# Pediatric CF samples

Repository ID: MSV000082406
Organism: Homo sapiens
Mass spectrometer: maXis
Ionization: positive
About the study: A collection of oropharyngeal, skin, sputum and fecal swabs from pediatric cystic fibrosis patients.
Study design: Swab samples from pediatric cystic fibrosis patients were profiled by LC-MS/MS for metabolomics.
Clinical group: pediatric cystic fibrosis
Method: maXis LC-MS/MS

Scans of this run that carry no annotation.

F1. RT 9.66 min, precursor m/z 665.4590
665.4630 53%
663.4868 28%
663.4084 14%
662.4662 8%
622.4142 14%
621.3986 14%
600.4335 34%
599.4273 100%
551.3936 6%
524.4756 9%
523.4736 9%
499.3678 6%
370.2244 6%
369.2355 11%
365.1306 31%
325.2010 13%
321.1670 8%
273.2682 7%
227.1436 6%
223.1332 7%
211.0937 12%
189.1603 7%
133.0826 11%
132.9829 7%
121.0976 7%
111.0767 14%
109.0948 14%
89.0525 7%

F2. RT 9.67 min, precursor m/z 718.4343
715.4636 8%
600.4301 7%
563.3787 10%
525.2698 24%
498.2751 6%
497.2733 31%
425.1985 7%
424.2028 23%
423.2548 7%
423.1991 100%
397.2173 18%
367.1392 24%
349.1272 13%
337.0952 11%
323.1454 54%
311.0724 12%
310.9989 14%
295.1494 21%
293.0633 13%
285.0947 6%
283.2616 28%
268.0878 7%
267.0852 19%
255.0092 11%
249.1058 7%
239.0896 22%
237.0048 8%
209.0134 7%

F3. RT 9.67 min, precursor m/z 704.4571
704.4623 5%
702.4891 7%
702.4489 8%
701.4569 7%
651.3381 10%
428.1567 8%
427.1606 9%
425.1426 5%
379.1336 13%
371.0954 23%
365.1364 21%
337.1031 46%
333.0350 11%
324.0746 5%
323.0735 10%
316.0402 5%
315.0325 96%
313.0148 12%
298.0271 7%
297.0229 100%
295.0066 27%
279.0082 9%
269.0283 7%
267.0109 13%
251.0148 9%
249.0017 10%
225.0376 12%
184.0698 25%

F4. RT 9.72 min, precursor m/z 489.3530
489.3498 12%
487.3559 6%
457.3321 3%
363.1673 3%
362.1838 3%
361.2047 3%
349.1967 3%
315.2297 3%
309.2537 4%
307.2613 4%
306.1302 4%
305.1254 3%
251.1230 3%
251.1006 3%
235.1255 11%
233.1120 100%
220.1312 4%
209.1442 3%
195.1351 3%
149.0566 3%
145.0940 3%
143.1046 9%
125.0617 3%
123.0715 3%

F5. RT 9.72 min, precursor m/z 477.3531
477.3530 100%
459.3517 3%
450.1816 2%
425.3595 3%
364.2818 3%
347.1888 3%
325.2212 4%
264.1547 3%
201.1549 3%
182.0772 3%
167.1306 3%
165.1311 3%
162.1344 3%
159.1211 3%
153.0904 4%
149.1282 4%
147.1145 6%
145.0942 3%
135.1168 8%
133.0965 3%
127.1057 4%
112.0822 3%
110.0993 4%
109.0903 2%
107.0804 4%

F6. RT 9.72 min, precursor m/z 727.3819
725.8226 4%
725.5960 3%
725.5202 3%
725.4716 4%
725.4002 13%
724.3966 22%
723.3926 11%
668.3348 4%
667.3312 4%
599.4342 4%
563.3740 3%
448.3077 2%
414.3039 3%
413.2715 3%
393.2127 2%
338.1056 15%
337.1030 100%
233.1161 2%
229.1942 2%
184.0686 2%

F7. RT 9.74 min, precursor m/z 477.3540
477.3526 100%
439.3469 2%
370.2614 2%
362.1815 2%
311.3023 2%
293.1910 2%
273.2531 2%
241.1357 3%
233.0810 3%
221.1165 3%
219.0986 2%
188.1552 2%
187.1455 2%
171.1313 2%
162.1009 3%
161.1220 3%
149.1255 4%
147.1149 5%
145.0977 3%
142.9412 3%
137.1473 2%
135.1144 3%
125.0932 3%
123.0360 2%
121.0980 5%
111.0751 2%
109.0963 6%
97.0603 7%

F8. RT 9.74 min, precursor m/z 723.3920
723.3939 100%
680.4708 3%
679.4588 6%
668.3236 5%
667.3332 18%
621.4173 4%
611.2654 5%
600.4357 4%
599.4219 4%
593.2596 6%
564.3834 3%
563.3719 8%
521.2751 3%
505.3353 7%
425.2071 3%
407.2988 3%
380.2495 3%
361.2695 4%
337.1030 20%
283.2609 10%
233.1734 9%
186.1213 4%
185.1104 4%
175.1255 7%
133.0822 3%
117.0869 7%
99.0770 5%
97.0624 3%

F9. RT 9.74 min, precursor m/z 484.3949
481.3600 64%
466.3869 35%
433.3539 45%
411.3594 38%
198.0844 52%
197.1162 46%
195.1377 68%
194.1268 49%
177.1587 33%
177.1286 98%
175.1137 73%
167.0975 47%
166.0947 53%
165.1270 82%
155.1391 48%
149.0939 42%
147.1120 47%
135.1117 47%
133.0939 83%
131.0820 46%
129.0538 38%
127.0777 34%
123.1137 51%
113.0583 75%
107.0803 42%
101.0537 100%
93.0644 44%
89.0542 60%

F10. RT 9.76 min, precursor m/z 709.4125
709.4148 100%
707.4642 15%
707.4114 4%
655.3419 4%
654.3613 4%
653.3555 7%
615.4385 3%
597.2808 4%
437.2267 3%
396.2521 3%
393.2917 4%
367.1384 4%
366.1416 9%
365.1332 55%
340.0995 3%
338.1073 8%
337.1012 24%
298.2673 3%
265.2490 3%
251.2169 3%
211.1622 6%
177.1067 3%
169.1132 3%
157.1157 3%
123.1112 3%
119.0801 3%
115.0699 3%
109.1008 4%

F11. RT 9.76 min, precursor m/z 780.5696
780.5679 28%
778.5156 33%
777.5790 33%
777.5147 35%
777.4257 25%
738.5048 24%
737.5228 33%
563.3769 27%
465.3708 23%
445.2722 35%
407.2983 24%
389.2449 39%
349.2471 26%
337.1031 69%
322.2201 24%
291.2080 35%
289.1961 28%
243.1570 30%
233.1719 83%
215.1671 27%
186.1232 30%
185.1137 24%
176.1335 41%
175.1288 100%
157.1175 95%
117.0874 50%
115.0708 82%
87.0478 24%

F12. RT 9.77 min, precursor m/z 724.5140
722.4939 16%
721.5052 20%
680.4639 14%
679.4572 38%
621.4144 13%
599.4173 20%
584.4970 16%
565.3796 13%
563.3727 28%
505.3405 19%
485.3411 14%
467.3109 17%
451.2274 16%
447.2924 48%
407.2910 16%
389.2538 25%
364.2498 13%
362.2747 15%
361.2761 29%
338.1081 17%
337.1023 100%
291.2124 15%
233.1812 17%
207.1312 13%
175.1310 68%
173.1127 18%
157.1206 23%
117.0870 17%

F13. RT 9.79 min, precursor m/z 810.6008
808.6895 74%
733.5626 15%
679.4580 19%
621.4149 15%
563.3723 16%
505.3276 23%
466.3460 15%
465.3378 20%
447.2894 16%
425.3141 18%
389.2463 25%
349.2556 22%
331.7238 16%
331.2198 25%
300.2234 15%
291.2171 30%
284.2579 18%
283.2622 38%
262.1982 16%
244.1599 16%
233.1704 82%
215.1419 25%
186.1202 28%
175.1293 100%
159.1324 15%
157.1178 45%
117.0879 73%
115.0705 16%

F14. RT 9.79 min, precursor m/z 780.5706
780.5673 28%
778.5360 22%
777.5131 36%
737.5016 21%
621.4240 21%
563.3871 22%
561.3541 16%
484.3788 14%
465.3354 18%
445.2816 21%
425.3156 17%
382.2751 20%
365.1429 15%
337.1098 18%
331.7267 21%
323.2597 17%
309.2318 16%
267.1762 15%
233.1690 30%
215.1483 32%
186.1200 41%
185.0712 15%
184.0689 21%
175.1273 100%
157.1175 38%
137.1075 15%
115.0704 23%
99.0794 16%

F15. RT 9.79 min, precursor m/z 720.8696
718.5380 12%
679.4603 19%
621.4166 23%
621.3265 12%
599.4355 20%
563.3743 22%
505.3309 25%
483.3539 15%
467.3125 15%
465.3328 20%
447.2952 21%
438.2880 20%
409.2675 13%
389.2510 24%
367.2700 18%
361.2741 16%
349.2553 14%
291.2155 22%
284.2672 16%
283.2605 34%
233.1720 65%
184.0674 17%
175.1291 100%
157.1186 23%
157.0978 16%
137.1029 12%
117.0859 38%
115.0723 12%

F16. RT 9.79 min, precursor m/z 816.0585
816.0579 100%
814.0779 25%
813.6421 71%
813.5873 51%
813.0830 31%
795.5314 14%
737.4897 18%
680.4711 19%
621.4210 27%
564.3732 14%
563.3746 17%
505.3238 43%
503.3204 22%
447.2868 35%
389.2559 20%
371.2461 15%
331.2244 29%
302.2040 23%
291.2188 23%
233.1702 40%
215.1417 44%
186.1226 18%
177.1164 16%
176.1331 25%
175.1285 33%
157.1230 30%
117.0884 22%
115.0731 30%

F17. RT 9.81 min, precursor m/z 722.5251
720.6226 23%
719.5094 24%
679.4589 25%
599.4263 37%
563.3746 26%
541.3920 20%
505.3333 42%
483.3643 21%
453.2429 21%
447.2962 23%
438.2872 23%
389.2526 32%
361.2740 25%
360.2505 20%
359.2549 25%
291.2159 24%
283.2594 63%
273.1909 21%
244.1629 24%
233.1723 82%
215.1441 21%
186.1195 27%
184.0711 31%
175.1307 75%
157.1195 21%
117.0858 100%
115.0709 41%
99.0760 24%

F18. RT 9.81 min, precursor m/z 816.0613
816.0598 100%
814.0955 18%
813.5837 58%
813.0801 22%
796.5426 10%
795.5485 16%
737.4940 19%
679.4575 35%
621.4152 14%
563.3745 18%
505.3316 23%
448.2907 12%
447.2946 35%
389.2468 29%
360.2442 11%
313.1929 17%
309.2314 11%
302.2039 19%
292.2168 9%
291.2140 16%
273.1825 24%
244.1619 11%
233.1668 27%
215.1385 25%
186.1224 26%
175.1307 28%
157.1170 22%
117.0868 24%

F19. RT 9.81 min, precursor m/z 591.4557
591.4548 46%
589.4073 100%
588.5016 8%
588.4153 6%
562.4265 7%
475.3529 8%
429.3824 6%
407.2305 6%
355.2025 9%
337.2188 9%
336.1877 8%
335.2163 22%
335.1849 13%
333.1671 14%
327.3336 7%
311.2973 7%
308.1826 7%
307.1759 9%
305.2112 6%
291.1938 7%
281.2662 6%
218.9133 7%
203.1873 7%
197.0791 11%
171.1000 10%
167.0418 10%
147.1167 9%
121.0595 7%

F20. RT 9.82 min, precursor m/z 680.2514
678.5173 3%
677.5218 3%
677.4551 5%
677.4091 2%
613.4362 2%
367.1395 5%
366.1359 16%
365.2408 4%
365.1344 100%
338.1064 6%
337.1011 23%
184.0676 6%

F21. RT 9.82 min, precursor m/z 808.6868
808.6833 14%
795.5632 9%
737.5036 12%
679.4558 21%
674.5100 10%
621.4087 13%
616.4766 9%
563.3737 26%
541.4016 13%
505.3325 26%
491.3697 12%
483.3468 10%
465.3350 12%
447.2926 24%
426.3024 14%
425.3046 16%
407.3029 15%
365.1358 10%
331.2130 13%
291.2122 15%
284.2670 11%
283.2613 100%
251.1773 10%
233.1734 58%
175.1297 60%
157.1191 24%
117.0886 60%
115.0713 12%

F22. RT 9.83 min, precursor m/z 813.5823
813.5878 50%
811.1076 20%
810.6031 20%
737.4938 24%
679.4544 23%
621.4106 37%
563.3724 33%
505.3311 31%
465.3419 22%
448.2947 28%
447.2881 40%
407.2988 43%
389.2475 45%
371.2418 17%
349.2550 33%
331.2229 26%
302.2100 28%
291.2158 42%
273.1886 19%
251.1861 21%
244.1661 36%
233.1706 93%
215.1469 32%
186.1213 54%
175.1295 100%
157.1181 79%
117.0872 82%
115.0702 23%

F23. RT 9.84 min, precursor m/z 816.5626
816.5643 100%
814.0848 29%
813.6417 18%
813.5741 15%
813.0830 42%
795.5367 14%
737.5001 18%
679.4593 20%
621.4159 32%
564.3741 16%
563.3741 23%
561.3599 12%
506.3463 12%
505.3293 18%
447.2905 52%
389.2484 22%
302.2073 22%
291.2145 22%
273.1841 18%
244.1643 15%
233.1687 33%
215.1432 34%
186.1228 30%
176.1330 13%
175.1305 27%
157.1186 33%
117.0855 38%
115.0710 15%

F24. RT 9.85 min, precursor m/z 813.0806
813.0815 51%
811.1054 21%
810.5976 31%
809.6881 18%
737.5070 26%
679.4609 34%
621.4167 21%
563.3737 28%
505.3318 31%
503.3163 17%
447.2944 42%
445.2823 16%
407.2963 18%
389.2490 33%
367.2693 23%
349.2567 32%
331.2139 22%
302.2072 18%
291.2122 42%
273.1858 53%
244.1631 59%
233.1708 91%
215.1436 40%
186.1203 62%
175.1295 100%
157.1178 37%
117.0875 67%
115.0711 23%

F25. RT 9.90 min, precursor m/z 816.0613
816.0624 100%
814.0839 16%
813.5860 33%
813.0796 16%
795.5505 8%
680.4617 8%
679.4584 20%
621.4189 22%
564.3797 8%
563.3801 29%
505.3350 19%
503.3271 9%
447.2914 32%
389.2498 26%
331.7343 8%
331.2197 8%
302.2055 11%
291.2149 14%
273.1844 24%
244.1630 28%
233.1742 20%
215.1416 27%
186.1209 32%
175.1294 15%
157.1176 12%
157.1021 9%
117.0874 25%
115.0721 9%

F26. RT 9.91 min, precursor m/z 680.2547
678.5953 3%
678.4887 7%
677.4951 6%
677.4179 3%
421.2144 3%
368.1471 2%
366.1353 18%
365.1334 100%
338.1078 9%
337.1012 33%
283.2612 3%
247.8204 2%
243.0998 3%
209.1147 4%
184.0716 3%
179.1431 2%

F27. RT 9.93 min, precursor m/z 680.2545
678.5939 3%
678.4847 6%
677.6072 2%
677.5052 4%
677.4532 14%
452.3506 2%
367.1402 4%
366.1346 19%
365.1340 100%
339.1071 4%
338.1051 12%
337.1021 42%
313.2668 2%
249.1476 3%
184.0715 7%
180.9944 2%
147.0811 2%

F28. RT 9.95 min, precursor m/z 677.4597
677.4547 24%
675.4634 5%
674.4758 2%
505.3537 2%
504.3382 2%
489.3499 2%
469.3752 2%
366.1749 2%
366.1350 17%
365.1337 100%
338.1064 6%
337.1037 38%
283.2655 3%
184.0701 6%
133.0782 2%

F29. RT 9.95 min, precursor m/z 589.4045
589.4079 100%
587.4127 6%
458.8153 6%
451.3384 12%
411.3576 9%
383.3113 6%
337.2371 6%
337.1085 6%
333.1657 16%
321.2417 5%
317.1555 7%
305.2054 7%
293.2101 12%
270.1841 5%
251.1331 7%
249.1062 12%
235.1238 8%
207.1314 6%
207.1012 8%
205.0782 6%
183.2074 6%
183.1121 5%
177.0836 6%
161.1306 6%
153.1213 7%
152.1117 9%
151.1116 7%
90.9692 6%

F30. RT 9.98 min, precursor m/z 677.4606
677.4656 33%
675.5234 5%
675.4719 8%
675.4356 6%
674.5128 3%
674.4587 4%
506.3534 2%
505.3486 3%
489.3553 7%
483.3743 2%
421.2455 2%
373.2151 3%
367.1423 2%
366.1375 14%
365.1354 100%
338.1073 9%
337.1024 55%
283.2608 4%
267.1106 2%
261.1422 3%
243.0990 4%
228.1456 2%
213.1094 2%
184.0721 4%
136.1102 2%
83.0805 2%
